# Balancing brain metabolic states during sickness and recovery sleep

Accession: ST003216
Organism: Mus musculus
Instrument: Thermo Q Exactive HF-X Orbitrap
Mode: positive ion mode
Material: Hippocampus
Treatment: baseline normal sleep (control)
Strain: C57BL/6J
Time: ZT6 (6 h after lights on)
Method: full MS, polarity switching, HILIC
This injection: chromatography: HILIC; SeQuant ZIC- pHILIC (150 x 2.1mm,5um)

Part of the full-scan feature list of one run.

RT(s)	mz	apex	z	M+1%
597	589.0286	6.6e5	-	-
597	221.0767	4.1e5	-	-
597	687.0055	3.5e5	-	-
597	448.0096	3.4e5	-	-
597	600.0280	2.8e5	-	-
598	194.0845	5.1e6	-	-
598	135.1015	2.7e6	-	-
598	125.0709	1.8e6	-	-
598	545.9866	1.7e6	-	-
598	247.1287	1.3e6	1	10
598	459.0089	5.0e5	-	-
598	299.9696	4.5e5	-	-
598	73.0648	3.4e5	-	-
598	643.9632	2.9e5	-	-
598	482.9545	2.5e5	-	-
599	502.9443	3.1e6	1	7
599	379.9359	7.7e5	-	-
599	142.0233	5.4e5	-	-
599	142.0397	5.0e5	-	-
600	459.9021	5.6e6	1	3
600	112.0505	2.5e6	-	-
600	317.9900	1.2e6	-	-
600	465.0777	7.5e5	1	14
600	248.0875	4.4e5	-	-
600	240.0030	3.4e5	-	-
600	481.8841	3.4e5	-	-
600	486.9842	2.6e5	-	-
601	443.9421	4.4e5	-	-
601	422.0354	3.6e5	-	-
601	679.8012	3.2e5	-	-
601	599.8352	3.0e5	-	-
601	108.0807	2.6e5	-	-
602	194.0845	4.8e6	-	-
602	140.0107	4.2e6	-	-
602	116.0107	1.6e6	-	-
602	335.0733	1.1e6	-	-
603	147.0764	4.2e6	-	-
603	338.0759	2.9e6	1	11
603	81.0335	1.4e6	-	-
603	97.0284	7.9e5	-	-
603	181.0706	5.4e5	-	-
603	433.8865	4.8e5	-	-
603	514.8369	4.1e5	-	-
603	636.7593	3.8e5	-	-
604	171.1128	3.9e6	-	-
604	203.0525	3.5e6	1	3
604	128.1069	3.3e6	-	-
604	193.9978	2.5e6	-	-
604	400.9002	1.2e6	-	-
604	641.9346	3.0e5	-	-
604	414.8827	2.7e5	-	-
604	620.7995	2.6e5	-	-
606	233.1130	4.2e6	1	13
606	274.9478	9.5e5	-	-
606	212.0899	7.5e5	-	-
606	438.8420	6.2e5	-	-
606	494.8470	5.7e5	-	-
606	127.0389	5.0e5	-	-
606	120.9661	3.9e5	-	-
606	400.9695	3.7e5	-	-
606	439.9122	3.2e5	-	-
606	399.9038	3.1e5	-	-
606	85.0284	2.7e5	-	-
607	165.0880	4.4e6	-	-
607	437.1331	1.0e6	1	22
607	383.1154	6.2e5	1	22
607	556.7931	3.5e5	-	-
607	205.0818	3.0e5	-	-
607	353.9201	2.7e5	-	-
607	380.9104	2.5e5	-	-
608	336.8937	2.0e6	1	6
608	244.0790	7.5e5	-	-
608	654.7698	3.8e5	-	-
608	540.8332	2.5e5	-	-
608	204.0559	2.5e5	-	-
609	216.0866	8.4e5	-	-
609	261.0367	7.8e5	-	-
609	212.0894	6.9e5	-	-
609	382.9590	3.9e5	-	-
609	145.0496	3.1e5	-	-
609	480.9359	3.1e5	-	-
609	389.1314	2.7e5	-	-
610	109.0284	2.7e6	1	6
610	256.9276	1.3e6	-	-
610	243.0263	1.0e6	-	-
610	278.0632	9.4e5	-	-
610	285.1207	9.1e5	-	-
610	402.0555	5.5e5	-	-
611	171.1128	4.0e6	-	-
611	283.0186	1.3e6	-	-
611	212.1028	3.1e5	-	-
611	152.0554	2.7e5	-	-
612	144.1019	2.1e6	1	8
612	482.1976	2.9e5	-	-
613	562.1542	9.5e5	1	22
613	116.1070	3.6e5	-	-
613	84.0808	3.0e5	-	-
615	112.0505	3.3e6	1	4
615	623.0311	3.8e5	-	-
615	588.0863	3.3e5	-	-
616	268.1025	1.2e6	1	10
616	346.0407	7.9e5	-	-
616	212.1203	4.7e5	-	-
616	469.0491	3.4e5	-	-
616	134.0270	3.3e5	-	-
617	88.0215	4.2e5	-	-
617	245.0564	3.9e5	-	-
617	219.1339	3.7e5	-	-
618	194.0846	4.3e6	-	-
618	278.9095	2.5e5	-	-
619	191.0662	1.2e6	-	-
619	212.0714	3.9e5	-	-
620	219.0053	9.6e5	-	-
620	237.0158	5.2e5	-	-
620	273.0367	2.9e5	-	-
621	313.0292	3.0e5	-	-
622	132.1019	2.1e6	-	-
622	303.0473	1.2e6	1	12
622	343.0397	3.4e5	-	-
622	338.8859	3.0e5	-	-
624	135.1015	2.7e6	-	-
624	198.9434	2.7e5	-	-
625	176.9616	1.7e6	-	-
625	198.9531	1.5e6	-	-
625	316.9040	5.8e5	-	-
626	589.0437	7.2e5	1	19
626	502.9860	3.6e5	-	-
627	405.0091	5.5e6	1	9
627	193.9978	3.1e6	-	-
627	584.0884	1.7e6	1	15
627	580.9730	7.2e5	-	-
627	97.0284	6.8e5	-	-
627	426.9909	5.6e5	-	-
629	152.0567	4.4e6	-	-
629	291.1296	3.3e6	1	10
630	122.0811	3.4e6	-	-
630	453.0837	3.3e5	-	-
632	194.0845	4.8e6	-	-
632	212.0901	6.1e5	-	-
632	346.1257	5.6e5	-	-
632	422.0355	5.3e5	1	14
633	508.0027	2.5e6	1	13
633	427.0948	1.7e6	1	12
633	562.0106	4.9e5	-	-
633	402.0208	4.2e5	-	-
633	302.0594	2.8e5	-	-
634	386.0468	3.0e6	1	8
634	727.1225	2.0e6	1	22
634	540.0288	1.6e6	1	13
634	442.0422	7.1e5	-	-
634	262.0504	4.2e5	-	-
634	365.0621	3.9e5	-	-
634	538.0829	3.9e5	-	-
634	581.9853	3.5e5	-	-
634	91.0147	3.0e5	-	-
634	768.0665	3.0e5	-	-
635	522.0086	4.4e5	-	-
635	177.0507	3.3e5	-	-
639	135.1015	2.5e6	-	-
639	243.0739	1.4e6	-	-
641	225.0157	1.3e6	-	-
641	177.0546	9.5e5	-	-
641	744.0818	6.7e5	1	31
641	372.5444	5.0e5	2	29
641	320.1086	3.0e5	-	-
642	261.0368	5.7e6	1	6
642	278.0633	2.4e6	1	5
642	283.0186	2.3e6	1	5
642	98.9841	2.2e6	-	-
642	242.6418	1.7e6	2	21
642	127.0389	1.3e6	-	-
642	521.0662	6.2e5	-	-
642	207.0053	5.6e5	-	-
642	458.9822	4.1e5	-	-
642	339.0139	3.8e5	-	-
642	236.9378	3.3e5	-	-
642	298.9925	2.7e5	-	-
643	205.0025	6.2e5	-	-
643	212.0894	5.7e5	-	-
643	234.0769	5.3e5	-	-
643	205.1182	4.7e5	-	-
643	375.1141	3.4e5	-	-
643	360.1495	2.5e5	-	-
644	343.0533	1.8e6	-	-
644	437.0004	1.4e6	1	9
644	88.1120	1.1e6	-	-
645	198.9531	2.7e6	-	-
645	408.1607	2.5e6	-	-
645	263.0871	2.1e6	1	10
645	609.1877	9.8e5	-	-
645	158.0447	6.1e5	-	-
645	254.9482	5.2e5	-	-
645	394.8910	5.2e5	-	-
645	136.0392	4.3e5	-	-
645	240.1421	4.0e5	-	-
645	612.9641	3.8e5	-	-
646	114.0662	2.4e6	-	-
646	287.0870	2.3e6	-	-
646	102.0549	1.9e6	-	-
646	552.8441	1.8e6	-	-
